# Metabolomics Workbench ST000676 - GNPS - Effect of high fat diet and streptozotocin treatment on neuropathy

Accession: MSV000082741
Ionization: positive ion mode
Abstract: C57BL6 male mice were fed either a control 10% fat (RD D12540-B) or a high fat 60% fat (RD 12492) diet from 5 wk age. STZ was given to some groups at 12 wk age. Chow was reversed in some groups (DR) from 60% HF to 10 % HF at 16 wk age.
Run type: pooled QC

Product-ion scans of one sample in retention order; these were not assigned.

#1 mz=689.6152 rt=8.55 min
'59.0638': 239 | '133.0832': 23 | '393.2937': 40 | '394.2908': 13 | '504.3172': 45 | '671.6090': 95 | '689.6180': 1000

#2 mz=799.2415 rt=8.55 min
'59.0649': 64 | '149.0203': 8 | '149.0289': 12 | '167.0316': 13 | '184.0728': 18 | '184.0834': 9 | '264.2708': 35 | '339.2978': 18 | '391.2668': 38 | '391.2889': 60 | '391.3086': 13 | '392.2982': 96 | '619.5981': 8 | '619.6175': 25 | '781.6405': 37 | '781.6757': 19 | '781.7025': 28 | '799.2514': 1000

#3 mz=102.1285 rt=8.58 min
'57.0747': 13 | '58.0683': 47 | '60.0480': 619 | '60.0845': 239 | '61.0690': 8 | '74.0958': 7 | '74.1043': 10 | '84.0824': 13 | '102.1294': 1000

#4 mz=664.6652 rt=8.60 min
'59.0638': 85 | '264.2668': 309 | '341.3059': 102 | '439.1986': 78 | '440.2083': 134 | '495.2675': 210 | '496.2666': 563 | '549.4820': 80 | '551.3309': 82 | '552.3322': 497 | '607.3901': 107 | '608.3939': 844 | '628.6382': 83 | '629.5388': 132 | '646.6447': 799 | '647.5650': 85 | '647.6581': 109 | '664.6650': 1000

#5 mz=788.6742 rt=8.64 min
'184.0732': 560 | '392.2910': 136 | '393.2953': 183 | '394.3002': 94 | '395.3514': 203 | '396.3543': 402 | '397.3588': 259 | '398.3730': 36 | '603.5322': 359 | '646.6229': 39 | '647.6300': 1000 | '770.6222': 29

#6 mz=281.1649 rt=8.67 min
'57.0714': 10 | '65.0388': 11 | '66.0457': 12 | '93.0343': 12 | '95.0427': 17 | '121.0292': 36 | '122.0322': 37 | '122.0431': 19 | '123.0312': 38 | '149.0236': 646 | '150.0267': 917 | '151.0284': 1000 | '205.0859': 52 | '206.0865': 69 | '207.0916': 246 | '245.2349': 11 | '281.1678': 258

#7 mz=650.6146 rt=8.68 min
'59.0633': 14 | '252.2693': 22 | '263.2604': 22 | '264.2697': 74 | '265.2698': 39 | '266.2801': 26 | '284.2917': 89 | '289.2545': 42 | '302.3077': 41 | '317.2920': 18 | '363.2892': 126 | '365.3028': 105 | '391.3116': 34 | '614.6191': 94 | '615.5682': 153 | '632.6300': 1000 | '633.4294': 17 | '633.5762': 242

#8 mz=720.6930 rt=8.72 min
'184.0714': 49 | '283.2746': 39 | '343.2981': 65 | '418.3476': 37 | '419.3377': 48 | '421.3276': 760 | '423.3445': 705 | '577.5320': 48 | '579.5210': 124 | '579.5543': 52 | '601.5177': 697 | '605.5530': 1000 | '685.5975': 173 | '685.6954': 39 | '702.6913': 88 | '703.5195': 66 | '703.6000': 415 | '720.6921': 508

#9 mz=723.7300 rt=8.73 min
'59.0643': 53 | '88.1124': 46 | '423.3334': 52 | '495.2630': 96 | '551.3075': 56 | '551.3278': 57 | '580.3581': 74 | '607.3875': 202 | '618.6125': 56 | '625.5138': 98 | '663.4541': 799 | '664.4629': 43 | '706.5017': 1000 | '721.2745': 34 | '723.7327': 205

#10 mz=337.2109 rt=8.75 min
'59.0630': 1000 | '84.0798': 15 | '277.1802': 26 | '279.0921': 128 | '337.2139': 556

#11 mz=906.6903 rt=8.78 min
'184.0738': 42 | '589.4771': 11 | '608.4838': 11 | '615.4837': 15 | '723.6194': 19 | '723.6466': 13 | '847.5809': 15 | '847.6231': 20 | '847.6608': 17 | '847.7018': 38 | '848.6992': 314 | '868.6216': 13 | '869.9471': 13 | '871.7231': 11 | '872.7124': 128 | '889.7529': 11 | '894.6774': 24 | '906.7024': 1000

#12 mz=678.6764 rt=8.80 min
'247.2101': 23 | '264.2672': 211 | '282.2826': 49 | '291.2262': 25 | '292.3035': 40 | '316.2816': 16 | '390.3050': 41 | '391.3256': 26 | '535.3159': 75 | '563.5397': 81 | '642.6511': 73 | '643.5812': 52 | '643.5992': 15 | '660.6595': 1000 | '661.4421': 68 | '661.4626': 42 | '661.6028': 172 | '661.6580': 30

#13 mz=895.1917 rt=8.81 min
'146.9822': 94 | '689.6331': 203 | '690.6491': 82 | '711.6232': 753 | '712.6286': 173 | '835.6167': 1000 | '836.6209': 334 | '891.8330': 29 | '895.1907': 324

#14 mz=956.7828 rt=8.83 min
'184.0736': 81 | '872.6758': 13 | '872.7180': 25 | '873.7072': 165 | '873.7500': 12 | '874.5988': 27 | '874.6428': 13 | '895.6978': 11 | '896.6497': 19 | '896.7198': 19 | '898.7216': 1000 | '939.5965': 22 | '956.7753': 255

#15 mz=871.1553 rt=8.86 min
'184.0733': 396 | '185.0757': 18 | '457.2026': 16 | '504.3325': 23 | '543.3055': 19 | '590.4521': 47 | '685.6177': 30 | '686.9763': 22 | '689.6403': 176 | '690.6459': 111 | '825.5701': 20 | '826.5781': 30 | '846.7015': 48 | '847.6920': 31 | '852.7155': 24 | '868.5898': 40 | '868.6693': 92 | '871.1613': 1000

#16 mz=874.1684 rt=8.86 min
'125.0001': 37 | '184.0734': 1000 | '185.0763': 149 | '689.6417': 18 | '870.9191': 39

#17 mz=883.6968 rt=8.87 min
'184.0730': 96 | '504.3427': 10 | '689.6371': 25 | '711.6244': 69 | '835.6164': 123 | '872.7083': 1000 | '873.7170': 54 | '883.6971': 306

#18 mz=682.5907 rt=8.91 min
'311.2982': 14 | '383.3157': 174 | '409.3313': 242 | '411.3463': 24 | '441.2105': 14 | '495.2622': 13 | '496.2635': 44 | '497.2752': 53 | '549.4848': 34 | '552.3345': 42 | '553.3365': 80 | '577.5217': 227 | '608.3945': 33 | '609.3988': 134 | '664.4526': 13 | '664.6633': 87 | '665.4596': 515 | '682.5970': 1000

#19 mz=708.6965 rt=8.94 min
'59.0637': 84 | '263.2386': 15 | '264.2680': 8 | '265.2569': 7 | '407.3158': 158 | '409.3294': 315 | '411.3463': 153 | '435.3469': 68 | '437.3646': 16 | '521.4581': 7 | '575.5017': 81 | '603.5305': 361 | '632.6365': 31 | '650.6451': 6 | '663.4487': 9 | '691.5833': 7 | '708.6937': 1000

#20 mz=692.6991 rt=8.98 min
'59.0637': 85 | '184.0735': 8 | '301.1405': 47 | '302.1432': 32 | '413.2663': 94 | '414.2684': 159 | '577.5191': 320 | '595.2518': 6 | '634.6417': 15 | '647.4719': 12 | '657.3708': 6 | '657.6342': 5 | '674.6700': 15 | '675.5043': 15 | '675.6640': 6 | '690.4952': 6 | '692.7014': 1000

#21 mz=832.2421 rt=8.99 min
'147.0665': 9 | '184.0733': 19 | '207.0312': 9 | '221.0837': 46 | '266.9927': 12 | '281.0509': 65 | '341.0166': 35 | '355.0695': 213 | '415.0298': 15 | '415.0479': 10 | '429.0868': 37 | '503.1081': 38 | '577.1238': 15 | '689.6384': 24 | '690.6466': 259 | '691.6470': 306 | '815.2018': 8 | '832.2379': 1000

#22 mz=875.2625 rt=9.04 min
'125.0005': 36 | '184.0738': 1000 | '185.0770': 262 | '186.0788': 110 | '689.6469': 180 | '690.6444': 443 | '788.6223': 25 | '873.7075': 23 | '873.7380': 31 | '875.2623': 90

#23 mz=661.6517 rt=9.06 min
'301.1413': 56 | '313.2760': 11 | '346.3384': 91 | '360.3532': 83 | '393.3390': 34 | '563.5070': 18 | '563.5756': 29 | '603.5341': 11 | '626.6127': 1000 | '626.7144': 12 | '643.6024': 31 | '643.6463': 41 | '644.6567': 12

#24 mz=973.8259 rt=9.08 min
'184.0743': 65 | '872.7086': 553 | '873.7094': 32 | '886.7235': 1000 | '887.7292': 11 | '894.7028': 11 | '913.6717': 11

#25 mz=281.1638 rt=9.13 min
'65.0435': 14 | '66.0480': 14 | '93.0332': 16 | '121.0274': 53 | '122.0328': 27 | '123.0376': 27 | '149.0227': 568 | '150.0264': 794 | '151.0281': 1000 | '160.9924': 10 | '205.0794': 28 | '205.0948': 17 | '206.0874': 89 | '207.0917': 178 | '281.1648': 159

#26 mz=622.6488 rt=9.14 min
'254.2820': 23 | '268.2986': 145 | '282.2757': 5 | '282.3109': 8 | '286.3122': 17 | '311.2898': 11 | '321.2084': 7 | '338.3451': 8 | '354.3729': 66 | '368.3862': 16 | '562.5379': 7 | '604.6347': 214 | '605.4849': 6 | '605.5509': 6 | '605.6123': 23 | '620.6511': 7 | '622.6430': 1000

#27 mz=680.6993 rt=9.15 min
'383.1358': 13 | '439.2034': 54 | '495.2639': 213 | '551.3276': 241 | '607.3904': 342 | '663.4523': 1000

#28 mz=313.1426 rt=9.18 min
'65.0393': 15 | '67.0621': 20 | '69.0761': 15 | '91.0555': 691 | '121.0246': 33 | '123.1127': 47 | '147.1147': 29 | '149.0233': 1000 | '157.0878': 15 | '205.0863': 408 | '239.0694': 33 | '253.0367': 19 | '269.0250': 20 | '281.2477': 40 | '313.1427': 615

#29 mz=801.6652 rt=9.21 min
'184.0726': 1000 | '219.1748': 630 | '340.2868': 165 | '364.3578': 85 | '477.3926': 98 | '478.3893': 98 | '603.5983': 147 | '621.5893': 335 | '621.6313': 74 | '662.6108': 154 | '686.5891': 78 | '686.6149': 156 | '741.6187': 792 | '742.6236': 183 | '783.6528': 439 | '783.6874': 230 | '784.5262': 167 | '799.0986': 126

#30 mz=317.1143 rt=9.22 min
'59.0656': 19 | '134.1124': 9 | '282.2388': 14 | '317.1163': 1000

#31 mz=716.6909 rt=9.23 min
'59.0631': 156 | '429.2998': 6 | '575.5052': 7 | '575.5363': 5 | '601.5105': 7 | '609.2544': 6 | '699.5889': 59 | '714.3875': 9 | '716.6887': 1000

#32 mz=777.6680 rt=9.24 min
'59.0632': 41 | '184.0731': 17 | '385.2722': 42 | '386.2800': 23 | '592.5343': 24 | '592.5929': 12 | '640.6285': 13 | '641.6318': 57 | '662.6132': 115 | '676.6641': 18 | '676.6862': 13 | '695.5801': 29 | '717.5628': 37 | '717.6282': 27 | '759.7055': 11 | '759.7658': 17 | '775.0322': 20 | '777.6611': 1000

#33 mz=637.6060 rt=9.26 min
'268.2997': 359 | '269.3028': 264 | '286.3136': 52 | '287.3188': 54 | '296.3390': 22 | '297.3374': 20 | '313.2762': 62 | '339.2902': 21 | '367.3246': 17 | '368.3879': 116 | '369.3928': 130 | '395.3423': 15 | '617.6929': 18 | '618.6356': 21 | '619.6570': 1000

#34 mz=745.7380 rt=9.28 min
'59.0628': 61 | '88.0773': 37 | '88.1123': 555 | '184.0750': 99 | '309.2939': 163 | '313.2708': 94 | '467.5358': 115 | '601.5209': 97 | '603.5147': 325 | '604.5133': 221 | '604.5416': 1000 | '630.5565': 549 | '641.6437': 201 | '647.4924': 135 | '685.4260': 104 | '700.5912': 140 | '713.7034': 106 | '745.7482': 876

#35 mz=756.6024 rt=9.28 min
'337.2408': 103 | '339.2804': 6 | '363.2914': 6 | '397.2946': 17 | '416.3167': 18 | '573.4555': 31 | '573.5006': 12 | '576.5784': 5 | '696.5836': 164 | '696.6130': 32 | '696.6342': 6 | '697.4733': 37 | '721.6269': 6 | '738.6020': 6 | '738.6396': 27 | '739.5920': 12 | '739.6534': 22 | '756.6071': 1000

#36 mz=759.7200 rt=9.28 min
'102.0936': 45 | '102.1250': 30 | '102.1322': 19 | '184.0730': 1000 | '185.0703': 20 | '185.0852': 31 | '337.2372': 62 | '368.3275': 29 | '393.2966': 45 | '396.3550': 30 | '597.5999': 73 | '605.5417': 55 | '605.5649': 55 | '701.5901': 159 | '701.6168': 149 | '759.7256': 658

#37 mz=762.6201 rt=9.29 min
'184.0726': 345 | '463.3784': 491 | '465.3943': 813 | '489.3959': 282 | '491.4090': 724 | '517.4249': 106 | '519.4409': 137 | '521.4605': 79 | '545.4515': 110 | '547.4700': 247 | '573.4875': 557 | '575.5011': 445 | '577.5131': 66 | '601.5153': 491 | '629.5468': 75 | '680.6183': 1000 | '702.6050': 68 | '745.6307': 179

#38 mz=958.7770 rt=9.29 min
'184.0727': 53 | '301.1406': 56 | '663.4501': 33 | '680.4813': 13 | '680.6169': 218 | '897.8495': 11 | '900.7414': 1000

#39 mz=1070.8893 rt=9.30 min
'184.0770': 9 | '413.2667': 463 | '414.2745': 10 | '494.3414': 29 | '607.3871': 33 | '663.4461': 206 | '680.4613': 13 | '680.4847': 13 | '680.6170': 457 | '680.6579': 72 | '728.6089': 9 | '896.6978': 55 | '901.7221': 15 | '922.6849': 10 | '988.7932': 29 | '988.8384': 23 | '988.8519': 10 | '1070.8800': 1000

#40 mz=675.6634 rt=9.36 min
'360.3515': 151 | '640.6271': 1000 | '658.6362': 27 | '675.6647': 134

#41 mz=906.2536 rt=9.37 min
'147.0661': 6 | '207.0295': 10 | '221.0838': 38 | '267.0034': 8 | '281.0529': 40 | '295.1067': 9 | '341.0174': 34 | '355.0681': 110 | '400.9883': 9 | '415.0406': 11 | '429.0866': 150 | '503.0989': 10 | '562.5600': 6 | '717.6637': 8 | '818.8135': 26 | '846.5747': 9 | '889.2270': 20 | '906.2560': 1000

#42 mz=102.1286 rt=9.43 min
'53.0059': 11 | '57.0736': 15 | '58.0677': 69 | '60.0474': 527 | '60.0833': 324 | '61.0666': 12 | '72.0833': 15 | '74.0989': 40 | '84.0850': 12 | '102.1282': 1000

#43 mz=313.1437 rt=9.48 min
'59.0652': 27 | '65.0413': 21 | '81.0689': 16 | '91.0544': 906 | '121.0303': 86 | '149.0237': 1000 | '205.0883': 266 | '212.1451': 38 | '219.0722': 52 | '239.0691': 27 | '253.2246': 28 | '271.1165': 57 | '277.2233': 29 | '281.2399': 29 | '281.2517': 15 | '296.1737': 45 | '296.1956': 45 | '313.1402': 547

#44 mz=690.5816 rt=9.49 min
'187.1142': 21 | '191.1039': 39 | '191.1779': 55 | '203.1124': 21 | '205.1943': 22 | '215.1416': 24 | '219.1361': 39 | '233.1515': 33 | '413.2970': 50 | '413.3148': 30 | '453.3322': 89 | '481.3536': 44 | '481.3716': 28 | '575.4796': 35 | '575.5018': 49 | '655.6408': 21 | '673.5553': 226 | '690.5820': 1000

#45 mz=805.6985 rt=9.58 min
'59.0626': 56 | '184.0729': 9 | '321.2115': 14 | '407.3140': 14 | '413.2664': 61 | '414.2689': 108 | '415.2708': 61 | '577.5032': 8 | '578.5201': 8 | '690.6434': 136 | '745.5959': 51 | '747.5209': 8 | '747.6122': 7 | '769.4765': 7 | '788.6089': 15 | '788.6454': 8 | '788.8060': 8 | '805.6984': 1000

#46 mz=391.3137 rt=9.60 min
'57.0730': 16 | '71.0873': 26 | '113.1325': 21 | '121.0286': 20 | '149.0237': 1000 | '167.0344': 128 | '261.1469': 25 | '279.1587': 80

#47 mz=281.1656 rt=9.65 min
'65.0423': 11 | '93.0331': 12 | '121.0299': 37 | '122.0315': 37 | '123.0339': 34 | '149.0223': 508 | '150.0262': 645 | '151.0285': 1000 | '205.0868': 27 | '206.0884': 68 | '207.0910': 167 | '281.1650': 224

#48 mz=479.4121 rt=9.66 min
'59.0656': 12 | '88.1126': 1000 | '89.1163': 237 | '240.2412': 10 | '391.2781': 26 | '391.2996': 18

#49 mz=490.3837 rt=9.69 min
'88.1123': 97 | '100.1106': 711 | '100.1196': 363 | '291.1949': 354 | '490.3779': 1000

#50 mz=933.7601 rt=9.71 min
'59.0642': 255 | '846.6982': 167 | '848.6823': 1000 | '850.6934': 72 | '873.7135': 48 | '875.7136': 145

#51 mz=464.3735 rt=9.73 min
'59.0606': 11 | '59.0714': 11 | '74.0977': 502 | '88.1102': 42 | '135.0838': 17 | '149.0194': 35 | '279.1583': 25 | '446.2509': 16 | '447.1101': 94 | '447.4131': 31 | '464.3790': 1000

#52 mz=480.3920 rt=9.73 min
'88.1130': 1000 | '89.1153': 509 | '128.0412': 42 | '135.0092': 14 | '167.9938': 306 | '279.2338': 41 | '339.2934': 381 | '371.0990': 71 | '372.9699': 36 | '462.2285': 106

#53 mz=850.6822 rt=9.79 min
'102.1249': 7 | '102.1308': 20 | '295.0623': 10 | '547.3577': 40 | '577.5121': 21 | '651.5320': 11 | '785.6552': 12 | '790.4952': 9 | '799.6172': 54 | '799.6480': 12 | '801.7856': 9 | '815.6555': 111 | '815.6843': 29 | '832.8002': 12 | '833.6476': 12 | '833.6984': 9 | '847.6852': 41 | '850.6825': 1000

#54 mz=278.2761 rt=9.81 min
'57.0738': 12 | '98.9761': 79 | '121.0286': 37 | '149.0228': 1000 | '158.0118': 246 | '205.0864': 201 | '217.9935': 10 | '218.0346': 32 | '218.0774': 26 | '218.9051': 10

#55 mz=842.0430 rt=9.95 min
'124.9960': 175 | '184.0606': 106 | '184.0727': 371 | '656.5672': 1000 | '823.8443': 224 | '825.6704': 449

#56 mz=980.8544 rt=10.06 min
'102.0978': 6 | '102.1278': 106 | '184.0722': 13 | '355.0801': 9 | '599.5067': 11 | '602.5157': 6 | '794.7479': 15 | '895.7127': 16 | '920.6162': 5 | '922.7137': 11 | '927.8013': 22 | '945.7930': 12 | '945.8118': 9 | '963.7232': 16 | '977.6808': 17 | '980.8445': 1000

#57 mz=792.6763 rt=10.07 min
'262.2536': 39 | '264.2704': 105 | '493.4248': 51 | '495.4588': 56 | '519.4509': 68 | '521.4510': 165 | '547.4944': 38 | '549.4894': 77 | '575.5148': 83 | '605.5441': 45 | '606.5511': 65 | '607.5593': 183 | '612.6036': 97 | '651.5185': 67 | '651.5487': 127 | '734.5547': 75 | '775.7643': 42 | '792.6702': 1000

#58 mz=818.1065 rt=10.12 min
'184.0734': 1000 | '185.0752': 38 | '547.4647': 197 | '547.4879': 197 | '633.5876': 743

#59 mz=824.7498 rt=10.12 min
'523.4716': 32 | '524.4637': 43 | '525.4761': 58 | '526.4850': 56 | '527.4862': 39 | '547.4796': 14 | '548.4902': 16 | '549.4771': 70 | '550.4857': 141 | '551.4869': 159 | '552.4921': 78 | '553.5010': 56 | '576.5044': 16 | '577.5137': 65 | '578.5179': 82 | '579.5120': 72 | '822.1461': 15 | '824.7483': 1000

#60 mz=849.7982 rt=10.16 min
'547.4688': 46 | '548.4749': 167 | '549.4792': 397 | '550.4858': 616 | '551.4913': 729 | '552.4968': 497 | '553.5059': 46 | '573.4889': 65 | '574.4872': 378 | '575.4931': 882 | '576.4988': 1000 | '577.5079': 834 | '578.5110': 722 | '579.5229': 47 | '602.5209': 96 | '603.5200': 224 | '604.5268': 225 | '832.7315': 344
